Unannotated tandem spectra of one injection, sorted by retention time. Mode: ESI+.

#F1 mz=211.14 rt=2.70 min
[(105.0017 70) (106.0510 60) (119.0769 69) (145.1487 62) (149.1979 67) (165.8755 455) (174.0404 67) (174.0424 65) (178.0721 63) (179.1189 63) (182.7925 65) (187.9661 71) (188.8330 69) (196.9358 157) (211.1438 999)]

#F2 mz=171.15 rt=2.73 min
[(100.0364 99) (131.9276 95) (135.9872 96) (136.1211 99) (137.0000 142) (140.8798 88) (154.1596 121) (157.0332 99) (165.8766 659) (171.1488 999)]

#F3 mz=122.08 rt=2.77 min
[(121.0065 63) (122.0596 111) (122.0809 139) (122.0960 999)]

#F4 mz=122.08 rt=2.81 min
[(104.0699 234) (109.0527 206) (122.0807 999)]

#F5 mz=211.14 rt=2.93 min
[(118.0550 75) (120.9940 73) (125.9710 64) (126.0564 76) (130.0623 58) (152.0900 66) (163.0909 69) (165.8678 401) (168.0132 58) (177.8174 76) (211.1438 999)]

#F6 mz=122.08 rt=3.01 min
[(100.0526 305) (108.8742 298) (111.0920 281) (112.9298 331) (112.9526 373) (119.1021 319) (122.0808 999)]

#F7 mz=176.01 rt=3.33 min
[(106.9995 350) (116.0047 999) (137.0011 228) (146.0064 349) (165.8731 44)]

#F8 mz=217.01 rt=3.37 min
[(103.0620 12) (137.0003 24) (139.0000 390) (151.0212 12) (151.9965 12) (157.0106 999) (162.9726 10) (165.8735 67) (169.8814 11) (196.9366 16) (199.0034 63) (217.0140 650)]

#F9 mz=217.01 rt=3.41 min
[(125.9244 12) (136.9991 32) (139.0000 426) (141.0356 13) (154.9355 11) (157.0106 999) (160.9457 15) (165.8784 91) (196.9375 22) (199.0035 63) (203.0565 14) (208.9719 14) (213.0708 13) (214.7796 12) (217.0140 727)]

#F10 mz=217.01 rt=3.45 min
[(108.0249 11) (119.0994 12) (123.1157 13) (123.1303 13) (136.9997 14) (138.9999 371) (141.0027 14) (142.8743 12) (154.1568 11) (155.8069 11) (157.0105 999) (165.8770 71) (169.8803 12) (187.9613 13) (191.1943 11) (195.1147 14) (196.9344 20) (199.0033 63) (203.9919 10) (217.0139 646)]

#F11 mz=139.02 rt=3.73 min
[(107.9973 102) (108.9012 56) (108.9959 288) (117.0026 123) (118.0012 999) (125.0007 47) (132.9731 47)]

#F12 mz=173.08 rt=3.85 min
[(100.0136 58) (106.9991 59) (136.9986 117) (140.9146 59) (143.1585 62) (157.0328 87) (160.2057 53) (165.8729 106) (165.8767 304) (173.0779 999)]

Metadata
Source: Paenibacillus larvae
MS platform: LTQ Orbitrap XL
Method: HCD fragmentation
Strain: 04-309
Project: Extracts and Fractions from Paenibacillus larvae
